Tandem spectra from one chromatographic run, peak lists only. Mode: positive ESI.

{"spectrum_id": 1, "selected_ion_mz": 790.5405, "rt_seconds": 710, "Mz": [745.213,744.878,745.550,745.880,746.223,419.275,371.254,583.419,540.879,525.378,525.888,666.425,746.540,725.534,447.311,777.695,692.506,351.749], "intensity": [999,829,761,331,178,110,91,80,80,79,77,70,67,66,65,64,62,62]}

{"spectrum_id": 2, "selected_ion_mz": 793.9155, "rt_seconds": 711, "Mz": [793.915,745.213,745.551,744.874,745.891,746.208,746.549,482.331,554.385,788.975,511.365,395.352,453.817,395.269,424.300,744.803,656.492,791.583], "intensity": [999,553,302,197,166,156,90,66,59,59,57,51,51,49,49,49,47,47]}

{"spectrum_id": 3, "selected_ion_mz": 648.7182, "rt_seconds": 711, "Mz": [648.715,409.292,424.783,636.887,163.008,261.150,583.424,285.196,475.868,194.136,515.084,389.268,628.134,478.665,525.392,395.281,443.174,230.157], "intensity": [999,176,154,124,123,121,121,120,120,110,105,104,104,102,102,101,101,99]}

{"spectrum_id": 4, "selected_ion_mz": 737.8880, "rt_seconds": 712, "Mz": [438.310,496.353,467.334,409.287,117.096,409.783,525.384,380.267,389.272,525.884,524.858,371.258,438.811,233.188,583.421,186.133,718.532,468.332], "intensity": [999,861,683,576,551,450,427,400,381,379,377,358,354,352,352,327,312,302]}

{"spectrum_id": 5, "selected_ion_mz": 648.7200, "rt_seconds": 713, "Mz": [648.721,299.210,417.802,411.290,496.346,401.945,115.097,424.288,606.917,417.282,504.390,460.794,533.363,403.262,277.229,359.250,439.312,373.249], "intensity": [999,151,144,124,115,112,111,109,106,103,103,102,102,99,97,97,97,96]}

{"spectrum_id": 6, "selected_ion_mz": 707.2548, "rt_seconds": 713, "Mz": [707.256,670.717,483.318,433.303,613.428,447.312,486.014,322.204,133.094,144.087,333.216,636.126,322.240,389.755,484.989,670.982,663.736,188.139], "intensity": [999,278,262,210,208,181,177,175,172,172,164,164,160,160,160,160,156,154]}

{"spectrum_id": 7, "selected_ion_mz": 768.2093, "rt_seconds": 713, "Mz": [745.212,745.552,744.876,745.882,746.228,764.566,764.898,765.225,158.972,766.037,746.300,751.429,733.134,746.549,765.863,743.212,496.895,576.411], "intensity": [999,599,539,368,208,141,113,99,98,92,84,84,79,77,76,74,72,69]}

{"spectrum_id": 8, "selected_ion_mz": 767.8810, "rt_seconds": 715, "Mz": [745.218,744.882,745.550,764.565,745.882,764.229,764.896,746.223,765.554,720.043,745.629,226.967,765.357,745.488,748.806,698.521,746.478,746.167], "intensity": [999,746,581,309,292,204,198,194,110,97,95,93,91,84,80,78,77,74]}

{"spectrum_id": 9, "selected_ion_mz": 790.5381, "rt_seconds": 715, "Mz": [745.215,744.881,745.549,745.888,746.219,540.883,496.354,746.542,467.333,526.387,289.016,540.379,511.357,482.338,371.261,409.294,342.240,447.328], "intensity": [999,917,779,542,263,154,131,131,120,110,105,105,104,103,99,97,90,87]}

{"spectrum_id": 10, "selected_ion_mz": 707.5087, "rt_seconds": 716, "Mz": [707.512,479.989,585.333,175.139,657.961,671.244,355.173,670.472,696.169,497.351,317.189,460.965,570.385,690.547,696.012,349.205,461.323,510.350], "intensity": [999,333,234,217,217,210,197,190,190,187,185,180,180,180,180,173,173,173]}

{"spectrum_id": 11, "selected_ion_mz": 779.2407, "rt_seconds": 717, "Mz": [779.241,117.097,381.277,402.276,518.353,554.410,760.217,431.288,725.872,759.558,438.825,373.752,101.102,247.838,525.386,375.255,73.991,696.337], "intensity": [999,84,67,63,63,63,61,59,59,58,52,50,46,46,45,44,43,41]}

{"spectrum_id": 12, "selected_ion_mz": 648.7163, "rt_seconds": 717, "Mz": [648.716,438.308,583.431,519.357,243.823,461.314,621.480,137.112,397.283,638.192,416.295,223.150,89.070,373.255,409.786,577.905,645.480,411.023], "intensity": [999,127,88,71,69,69,67,65,64,64,63,62,61,61,60,60,60,57]}

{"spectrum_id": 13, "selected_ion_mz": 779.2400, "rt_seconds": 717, "Mz": [779.240,460.817,777.066,720.815,431.302,375.250,489.338,175.141,460.319,117.097,409.298,689.240,518.370,402.289,99.085,373.259,693.532,447.305], "intensity": [999,61,59,56,54,54,52,51,51,50,50,47,45,42,41,39,38,37]}

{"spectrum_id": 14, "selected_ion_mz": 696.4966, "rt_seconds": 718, "Mz": [696.500,261.140,643.961,649.473,221.016,482.835,694.744,562.406,166.106,693.486,190.955,620.438,173.103,426.965,308.231,460.951,498.002,534.378], "intensity": [999,221,208,204,202,179,179,167,163,163,161,159,158,158,154,154,150,150]}

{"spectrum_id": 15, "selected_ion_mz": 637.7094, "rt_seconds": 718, "Mz": [637.708,632.950,554.408,273.162,615.018,104.082,544.393,563.397,158.973,411.277,391.253,515.472,595.533,407.289,436.308,511.351,352.230,381.257], "intensity": [999,180,156,138,138,131,129,129,126,126,124,123,123,119,118,116,114,112]}

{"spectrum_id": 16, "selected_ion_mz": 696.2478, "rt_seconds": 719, "Mz": [696.250,577.402,117.101,582.376,440.299,681.502,207.167,680.502,438.328,450.945,294.192,373.414,403.775,395.267,402.781,520.149,551.050,493.336], "intensity": [999,143,124,120,119,117,114,113,109,107,106,106,106,104,104,104,104,102]}

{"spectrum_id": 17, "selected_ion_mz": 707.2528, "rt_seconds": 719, "Mz": [707.255,540.375,674.226,548.402,217.138,473.192,584.931,366.748,527.858,537.378,282.185,661.778,301.231,135.013,567.405,388.770,454.309,659.489], "intensity": [999,143,123,112,110,110,110,109,107,106,105,105,103,102,102,100,100,100]}

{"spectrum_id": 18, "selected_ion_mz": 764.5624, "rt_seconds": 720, "Mz": [764.558,744.882,745.207,745.546,496.857,467.335,554.395,696.245,746.215,728.524,298.157,583.410,531.719,409.290,447.316,438.307,727.066,740.339], "intensity": [999,144,142,103,57,49,44,43,43,43,39,38,35,35,34,34,34,34]}

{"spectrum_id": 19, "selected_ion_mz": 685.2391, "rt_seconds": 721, "Mz": [685.239,395.274,117.095,410.269,504.338,468.325,438.303,87.064,201.139,681.743,522.036,677.152,329.219,671.221,402.282,403.259,482.332,649.976], "intensity": [999,175,173,166,148,145,140,132,117,117,113,111,108,107,106,106,106,106]}

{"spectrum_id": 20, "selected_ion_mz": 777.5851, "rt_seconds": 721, "Mz": [99.083,223.819,433.301,723.508,409.282,117.098,563.394,467.335,175.139,547.391,491.353,737.541,375.244,505.363,519.365,447.311,525.365,434.299], "intensity": [999,885,756,709,637,632,621,616,606,554,533,528,513,507,507,502,502,497]}

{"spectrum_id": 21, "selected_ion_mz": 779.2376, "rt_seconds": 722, "Mz": [779.238,431.294,518.863,489.343,438.309,186.138,117.096,409.282,583.415,433.303,344.224,621.442,665.506,576.435,774.282,489.849,723.507,765.239], "intensity": [999,44,42,39,33,33,31,30,28,27,26,26,26,25,23,23,22,22]}

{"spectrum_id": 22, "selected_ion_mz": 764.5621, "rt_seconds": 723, "Mz": [764.563,744.877,745.213,745.541,467.332,496.356,743.771,505.358,351.236,409.285,612.942,439.819,437.299,438.305,380.262,554.395,745.876,273.207], "intensity": [999,98,82,65,62,55,46,43,43,40,38,35,34,34,32,32,32,30]}

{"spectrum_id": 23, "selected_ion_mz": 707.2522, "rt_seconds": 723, "Mz": [707.256,607.914,691.757,163.012,685.746,438.314,525.348,435.962,704.447,703.761,313.220,344.301,431.300,674.728,639.105,695.873,626.430,186.145], "intensity": [999,212,196,194,185,181,181,176,176,172,170,170,170,168,163,163,159,157]}

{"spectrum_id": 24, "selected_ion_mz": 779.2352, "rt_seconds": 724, "Mz": [779.236,525.374,438.302,431.303,547.376,634.456,117.098,737.532,612.431,496.356,576.912,402.273,380.264,233.193,489.350,402.782,371.251,438.814], "intensity": [999,33,30,30,27,24,23,23,22,22,21,20,20,19,19,19,19,19]}

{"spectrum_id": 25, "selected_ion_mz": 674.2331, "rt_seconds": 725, "Mz": [674.233,671.741,526.372,583.412,671.226,425.296,317.229,670.477,599.424,380.276,670.979,496.338,397.272,468.660,90.978,437.803,146.916,267.062], "intensity": [999,229,199,170,151,147,137,137,130,128,127,121,120,120,118,118,116,116]}

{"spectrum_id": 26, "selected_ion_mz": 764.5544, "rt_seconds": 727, "Mz": [764.554,467.327,447.312,525.368,409.282,496.356,467.827,554.398,525.877,438.803,737.521,389.268,409.780,438.302,526.375,524.860,244.175,496.843], "intensity": [999,49,38,38,37,36,35,32,30,30,30,27,26,26,23,22,22,21]}

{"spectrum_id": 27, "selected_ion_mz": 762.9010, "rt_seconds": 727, "Mz": [467.328,438.303,679.485,389.267,554.896,409.286,505.360,186.133,525.367,380.252,467.834,583.416,409.785,759.529,496.347,621.449,447.305,496.847], "intensity": [999,881,799,769,651,595,589,539,539,519,492,474,469,469,466,454,448,442]}

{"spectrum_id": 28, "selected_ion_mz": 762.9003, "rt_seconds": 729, "Mz": [409.281,496.346,467.326,467.823,380.756,438.303,525.366,554.396,175.143,621.441,737.529,331.221,351.235,679.492,497.347,117.092,380.256,447.310], "intensity": [999,868,787,724,678,678,678,664,610,553,544,517,495,487,485,465,463,463]}

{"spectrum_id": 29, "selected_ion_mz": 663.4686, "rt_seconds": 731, "Mz": [663.471,424.286,537.362,504.352,533.389,273.185,660.427,101.101,612.721,471.268,395.786,426.784,336.077,406.260,431.295,300.921,479.677,175.134], "intensity": [999,187,164,162,145,143,143,139,137,134,132,132,126,126,126,124,124,122]}

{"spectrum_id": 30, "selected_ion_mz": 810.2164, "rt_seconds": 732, "Mz": [764.550,764.884,764.218,765.214,765.551,467.331,651.451,764.635,750.193,338.300,143.089,375.252,547.382,553.403,315.883,759.621,163.000,764.813], "intensity": [999,864,670,259,151,114,98,98,96,93,86,86,86,86,84,84,83,83]}

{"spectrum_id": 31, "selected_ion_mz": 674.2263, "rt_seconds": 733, "Mz": [674.225,635.448,438.809,541.376,496.842,664.449,438.315,660.351,563.403,409.273,344.741,369.253,328.244,671.490,314.708,601.070,569.878,173.111], "intensity": [999,139,132,129,121,111,110,109,108,103,102,101,98,88,85,82,81,78]}

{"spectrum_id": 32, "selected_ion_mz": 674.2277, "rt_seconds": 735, "Mz": [674.231,467.832,612.918,431.307,554.880,329.219,595.390,518.389,438.800,548.393,554.392,598.908,425.274,455.323,629.721,371.262,307.275,415.792], "intensity": [999,85,84,80,74,67,65,65,64,64,62,58,57,57,55,54,53,52]}

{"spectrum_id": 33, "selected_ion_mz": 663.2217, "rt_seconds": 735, "Mz": [663.222,511.354,453.304,642.144,158.972,554.893,343.231,635.235,654.560,380.260,409.285,206.150,542.037,233.182,165.116,193.008,661.685,657.478], "intensity": [999,123,94,89,88,85,85,74,71,70,70,70,69,67,66,66,66,65]}

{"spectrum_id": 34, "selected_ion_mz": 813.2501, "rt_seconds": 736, "Mz": [813.255,764.556,764.896,765.231,764.215,765.551,765.898,396.273,482.340,447.302,764.691,641.444,793.255,709.485,796.477,651.969,737.220,765.292], "intensity": [999,361,320,140,124,110,84,78,76,71,62,60,59,59,57,55,55,52]}

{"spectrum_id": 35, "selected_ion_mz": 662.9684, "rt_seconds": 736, "Mz": [662.968,403.259,641.451,255.080,489.329,438.299,577.393,395.264,552.371,649.601,177.129,490.823,627.284,468.316,373.253,505.356,419.280,545.798], "intensity": [999,121,105,94,91,87,87,87,85,80,79,78,78,77,75,73,72,71]}

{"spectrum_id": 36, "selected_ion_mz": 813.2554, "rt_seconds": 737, "Mz": [813.253,764.553,764.890,765.230,764.226,765.900,453.300,765.540,218.110,206.145,768.078,554.887,677.136,172.119,569.381,810.583,196.117,546.314], "intensity": [999,561,329,254,211,133,123,123,92,87,87,86,86,85,85,82,81,81]}

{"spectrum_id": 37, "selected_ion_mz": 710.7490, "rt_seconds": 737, "Mz": [710.755,696.230,674.499,696.757,519.845,707.756,371.240,426.288,395.275,437.224,674.219,464.672,495.343,662.960,707.108,421.303,694.902,278.176], "intensity": [999,373,339,269,214,204,201,201,198,198,196,191,191,188,185,180,180,177]}

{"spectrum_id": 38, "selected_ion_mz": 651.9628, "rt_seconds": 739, "Mz": [651.962,569.898,351.242,373.772,496.348,295.210,366.238,647.440,531.120,636.635,179.129,649.520,352.230,482.338,526.907,583.919,648.474,186.127], "intensity": [999,235,193,184,166,163,161,151,147,147,145,145,142,142,142,140,140,138]}

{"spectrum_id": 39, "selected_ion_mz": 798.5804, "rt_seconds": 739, "Mz": [798.579,380.749,745.877,710.760,779.569,220.111,778.906,322.718,729.018,758.050,525.358,733.259,219.001,525.864,115.080,431.292,546.393,331.226], "intensity": [999,211,178,145,129,117,115,112,112,110,109,106,104,104,101,101,101,99]}

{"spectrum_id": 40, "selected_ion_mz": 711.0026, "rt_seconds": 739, "Mz": [711.003,696.497,674.465,336.220,599.408,642.441,439.307,396.245,690.617,533.381,674.735,244.168,440.300,477.395,235.194,333.208,367.232,393.934], "intensity": [999,505,479,279,267,267,264,257,251,247,247,244,244,244,241,241,238,235]}

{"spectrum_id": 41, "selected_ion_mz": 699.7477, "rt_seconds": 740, "Mz": [699.740,158.971,696.750,226.959,329.259,695.913,468.312,561.382,555.880,663.707,235.175,696.492,484.334,143.099,642.954,686.599,165.111,663.358], "intensity": [999,211,186,165,146,143,132,132,126,125,121,121,120,118,115,115,112,111]}

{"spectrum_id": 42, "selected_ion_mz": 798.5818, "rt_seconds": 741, "Mz": [798.575,460.317,467.835,467.325,431.293,722.238,604.418,380.751,351.234,548.792,551.044,710.998,99.102,482.215,213.014,129.165,342.228,795.586], "intensity": [999,139,135,133,105,83,81,77,76,76,76,76,75,75,73,72,72,72]}

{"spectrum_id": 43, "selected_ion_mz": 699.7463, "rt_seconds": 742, "Mz": [699.742,696.243,158.968,697.507,196.122,697.015,663.218,663.286,604.448,377.261,613.902,497.330,518.847,696.744,90.985,554.882,685.485,378.258], "intensity": [999,331,200,176,148,144,141,139,137,134,130,128,125,125,123,123,123,121]}

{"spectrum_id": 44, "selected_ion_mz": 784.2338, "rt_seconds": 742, "Mz": [784.239,764.217,764.560,765.209,525.866,764.882,679.488,680.254,744.270,640.452,755.026,696.212,467.332,712.950,380.760,496.355,722.991,215.155], "intensity": [999,440,298,182,160,156,126,123,119,113,111,109,107,105,103,103,102,98]}

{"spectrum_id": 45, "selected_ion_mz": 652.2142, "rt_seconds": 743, "Mz": [652.215,634.932,496.350,438.295,554.399,585.099,380.256,381.249,460.311,555.888,606.033,243.162,595.634,157.132,548.397,118.098,175.142,371.260], "intensity": [999,102,84,82,82,73,72,72,70,69,67,66,64,63,63,62,62,62]}

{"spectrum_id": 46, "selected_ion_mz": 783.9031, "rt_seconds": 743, "Mz": [783.903,764.895,764.218,583.410,467.330,726.187,496.355,467.840,747.801,466.331,233.182,613.046,273.698,488.359,778.604,173.122,782.221,351.231], "intensity": [999,225,211,182,152,127,104,99,99,96,86,85,83,83,82,81,81,80]}

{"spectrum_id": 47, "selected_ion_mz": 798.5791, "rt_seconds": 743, "Mz": [798.579,781.551,641.988,762.013,786.969,150.096,302.717,737.543,527.401,719.431,447.308,555.403,439.307,390.261,547.382,157.107,756.242,663.492], "intensity": [999,89,81,80,80,79,79,78,74,73,72,71,69,68,66,65,65,64]}

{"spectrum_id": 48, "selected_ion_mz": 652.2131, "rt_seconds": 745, "Mz": [652.212,197.124,373.247,389.266,453.329,460.332,584.920,647.642,467.324,319.685,215.152,511.853,161.026,477.329,497.336,195.813,410.294,469.664], "intensity": [999,131,119,106,93,91,91,77,74,73,70,63,63,63,63,62,61,61]}

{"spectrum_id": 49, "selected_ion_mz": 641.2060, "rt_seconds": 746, "Mz": [641.204,163.004,158.968,371.239,633.808,639.290,598.908,184.987,299.135,99.096,117.093,266.192,273.187,591.903,305.038,191.137,505.857,177.017], "intensity": [999,178,149,145,132,123,120,119,117,110,110,110,110,105,102,97,96,91]}

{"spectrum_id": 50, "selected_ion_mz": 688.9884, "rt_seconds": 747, "Mz": [688.987,686.822,184.898,377.926,468.322,417.261,621.120,366.744,427.034,642.567,618.942,432.272,475.316,496.055,337.204,652.964,653.208,553.268], "intensity": [999,236,218,202,161,159,157,153,153,149,147,143,143,143,141,141,139,135]}

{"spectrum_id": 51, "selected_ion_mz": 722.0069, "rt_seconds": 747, "Mz": [722.005,462.796,489.836,166.098,718.245,667.163,467.843,347.088,598.441,672.498,688.496,474.350,518.205,621.454,714.984,352.244,455.320,473.999], "intensity": [999,708,668,582,582,574,543,535,535,535,535,519,519,519,519,511,511,511]}

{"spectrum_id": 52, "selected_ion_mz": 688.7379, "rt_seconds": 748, "Mz": [688.731,315.202,446.307,158.974,591.395,294.946,396.933,563.378,680.901,474.666,511.354,652.461,417.284,656.453,483.027,389.230,613.493,417.167], "intensity": [999,233,191,169,129,127,119,115,110,97,96,96,95,95,93,92,92,91]}

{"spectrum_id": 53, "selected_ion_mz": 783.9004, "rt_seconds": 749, "Mz": [783.902,409.276,764.551,438.310,747.537,583.405,467.821,351.243,670.482,157.104,380.262,765.072,331.218,233.179,583.914,438.801,496.343,505.359], "intensity": [999,54,50,44,44,41,40,38,35,34,34,34,33,32,30,27,27,27]}

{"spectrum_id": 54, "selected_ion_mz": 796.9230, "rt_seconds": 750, "Mz": [409.275,438.298,315.196,437.296,438.815,460.820,554.906,641.464,488.855,461.283,468.324,489.326,431.292,518.378,179.166,255.174,691.494,206.150], "intensity": [999,991,975,880,840,769,753,666,658,611,602,602,579,579,563,563,563,539]}

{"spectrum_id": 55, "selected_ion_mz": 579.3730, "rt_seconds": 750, "Mz": [579.373,327.239,493.259,226.956,221.017,308.011,277.003,207.107,255.074,175.039,277.040,369.104,438.173,441.333,158.966,545.900,411.006,445.121], "intensity": [999,216,194,138,134,132,128,122,122,118,116,116,116,116,114,114,112,110]}

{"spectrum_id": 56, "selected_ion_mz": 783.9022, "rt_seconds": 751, "Mz": [783.902,409.285,496.350,505.356,467.329,380.264,117.096,525.379,175.138,764.544,438.305,438.799,679.483,447.307,764.217,409.782,496.851,737.533], "intensity": [999,55,41,33,31,30,30,29,28,28,25,25,25,23,23,22,22,21]}

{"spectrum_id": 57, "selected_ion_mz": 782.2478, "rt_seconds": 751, "Mz": [496.348,438.303,505.358,389.266,525.372,467.327,186.131,447.309,554.902,247.834,438.806,380.254,583.421,496.855,621.448,612.440,409.786,429.299], "intensity": [999,639,588,565,482,477,371,360,360,354,351,342,322,320,320,305,300,288]}

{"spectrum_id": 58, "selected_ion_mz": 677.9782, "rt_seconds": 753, "Mz": [677.982,591.415,97.070,640.950,493.667,640.990,406.969,157.129,255.164,374.239,409.289,663.214,674.729,337.726,387.258,438.305,673.003,357.232], "intensity": [999,266,221,166,158,156,154,149,149,149,149,147,147,145,145,141,141,139]}

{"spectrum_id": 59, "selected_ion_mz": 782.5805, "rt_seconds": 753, "Mz": [496.353,467.329,447.311,525.373,555.391,380.255,389.266,186.132,496.853,351.238,749.992,233.185,780.795,526.368,438.812,612.432,554.386,670.461], "intensity": [999,799,783,762,689,657,632,603,599,514,506,481,481,461,457,457,440,440]}

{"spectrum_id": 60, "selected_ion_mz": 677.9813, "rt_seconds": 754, "Mz": [677.980,675.498,373.239,427.165,525.372,429.302,460.814,612.491,493.677,409.798,612.943,555.398,418.289,424.283,417.310,534.378,87.050,381.277], "intensity": [999,187,182,179,174,156,156,155,144,136,136,134,132,132,131,127,125,124]}

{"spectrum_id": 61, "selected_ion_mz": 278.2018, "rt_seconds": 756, "Mz": [191.094,218.119,205.108,204.102,117.074,155.092,192.097,105.072,179.092,178.081,203.093,118.081,234.143,141.075,233.147,91.058,219.116,278.204], "intensity": [999,449,399,380,379,327,307,282,270,253,241,208,205,198,191,183,179,137]}

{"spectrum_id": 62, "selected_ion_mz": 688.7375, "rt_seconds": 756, "Mz": [688.739,612.937,496.376,599.413,612.442,657.464,467.315,630.475,445.965,438.803,484.312,663.144,496.849,434.968,470.665,581.738,667.821,677.991], "intensity": [999,136,126,117,106,104,102,101,98,97,94,86,85,84,84,84,83,83]}

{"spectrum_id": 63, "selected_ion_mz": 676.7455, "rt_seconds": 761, "Mz": [373.251,583.413,327.238,606.436,371.301,670.478,467.312,547.381,635.433,371.197,447.327,322.736,166.132,437.307,667.133,438.807,538.051,495.334], "intensity": [999,982,930,913,904,904,861,801,801,775,758,732,706,689,689,646,637,629]}

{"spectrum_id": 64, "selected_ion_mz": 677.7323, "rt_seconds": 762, "Mz": [677.732,146.919,649.342,389.275,555.381,576.913,665.474,374.244,562.886,525.850,674.030,450.960,518.359,667.445,668.486,373.233,157.117,393.263], "intensity": [999,100,74,73,64,62,62,58,58,55,55,54,54,54,54,53,52,52]}

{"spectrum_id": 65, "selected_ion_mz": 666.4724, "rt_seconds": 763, "Mz": [666.472,108.088,663.174,383.235,158.970,439.798,373.249,468.324,410.933,632.958,576.414,518.300,504.847,663.453,90.981,301.224,391.239,424.286], "intensity": [999,281,237,232,222,209,194,194,191,191,188,186,183,183,181,181,181,181]}

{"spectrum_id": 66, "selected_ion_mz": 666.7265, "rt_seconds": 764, "Mz": [666.729,247.835,158.970,163.005,475.265,429.178,657.291,101.075,233.186,364.240,620.443,259.185,633.559,496.140,468.321,645.242,287.207,313.204], "intensity": [999,192,155,132,125,122,119,118,118,114,112,111,111,110,107,106,104,104]}

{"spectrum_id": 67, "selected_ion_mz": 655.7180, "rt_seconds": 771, "Mz": [655.712,653.087,619.432,562.905,620.422,216.089,226.956,342.225,377.942,583.417,598.909,424.783,459.974,354.992,533.877,545.733,214.089,401.936], "intensity": [999,177,160,141,139,137,137,135,135,133,133,131,131,129,129,129,127,127]}

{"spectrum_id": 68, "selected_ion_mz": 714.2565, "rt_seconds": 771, "Mz": [714.256,711.459,482.329,373.237,712.465,344.239,679.485,585.397,620.452,430.810,234.091,425.943,426.296,696.911,712.181,375.249,553.381,446.293], "intensity": [999,472,364,349,349,323,301,297,286,279,275,271,271,271,264,256,253,249]}

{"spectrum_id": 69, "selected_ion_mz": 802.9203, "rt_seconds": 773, "Mz": [802.914,186.129,157.135,574.913,226.961,342.228,221.011,438.286,447.310,702.974,783.567,737.536,351.234,525.366,346.948,215.161,295.097,486.064], "intensity": [999,96,92,90,87,87,76,76,76,74,73,70,69,68,67,66,65,65]}

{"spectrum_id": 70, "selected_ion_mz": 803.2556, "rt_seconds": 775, "Mz": [803.252,525.870,468.327,583.915,554.395,496.854,738.536,313.704,380.257,761.774,81.076,582.920,563.416,495.340,687.149,438.812,467.819,612.442], "intensity": [999,103,87,85,83,79,74,61,60,58,55,55,55,52,52,52,52,52]}

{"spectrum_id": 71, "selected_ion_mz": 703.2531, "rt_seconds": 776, "Mz": [703.253,667.236,482.326,329.253,641.960,288.713,295.218,158.968,238.161,358.241,483.902,410.288,496.850,598.458,351.235,377.255,430.869,273.699], "intensity": [999,406,364,352,322,314,314,306,306,298,295,287,287,287,283,283,279,268]}

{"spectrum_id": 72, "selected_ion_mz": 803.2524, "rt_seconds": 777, "Mz": [803.253,351.234,447.308,273.193,525.371,739.551,505.363,409.299,790.366,174.953,641.965,496.376,729.063,496.853,524.360,642.060,291.241,352.238], "intensity": [999,99,95,75,68,60,53,51,51,50,49,49,48,47,47,47,46,45]}

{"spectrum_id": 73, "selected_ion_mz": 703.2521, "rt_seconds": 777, "Mz": [703.249,158.970,468.319,255.068,407.946,666.734,329.259,450.955,474.321,525.378,696.052,449.289,504.675,439.291,547.398,213.015,391.949,503.327], "intensity": [999,231,150,144,105,103,97,95,95,95,95,93,92,91,90,88,86,86]}

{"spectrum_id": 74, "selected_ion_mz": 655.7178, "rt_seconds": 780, "Mz": [655.720,438.306,651.518,525.864,313.221,344.213,251.034,547.899,351.223,271.106,388.754,489.831,556.710,554.901,270.141,371.254,245.116,281.072], "intensity": [999,141,131,117,114,106,102,102,99,98,96,94,91,88,87,87,84,84]}

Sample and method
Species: Mus musculus
Acquired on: maXis
Study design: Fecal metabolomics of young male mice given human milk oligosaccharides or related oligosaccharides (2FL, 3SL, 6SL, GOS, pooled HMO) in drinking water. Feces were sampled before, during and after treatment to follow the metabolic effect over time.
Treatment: 6SL in drinking water
Time: day of treatment: d3
Method: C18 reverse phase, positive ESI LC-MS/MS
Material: feces
Treatment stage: Treatment
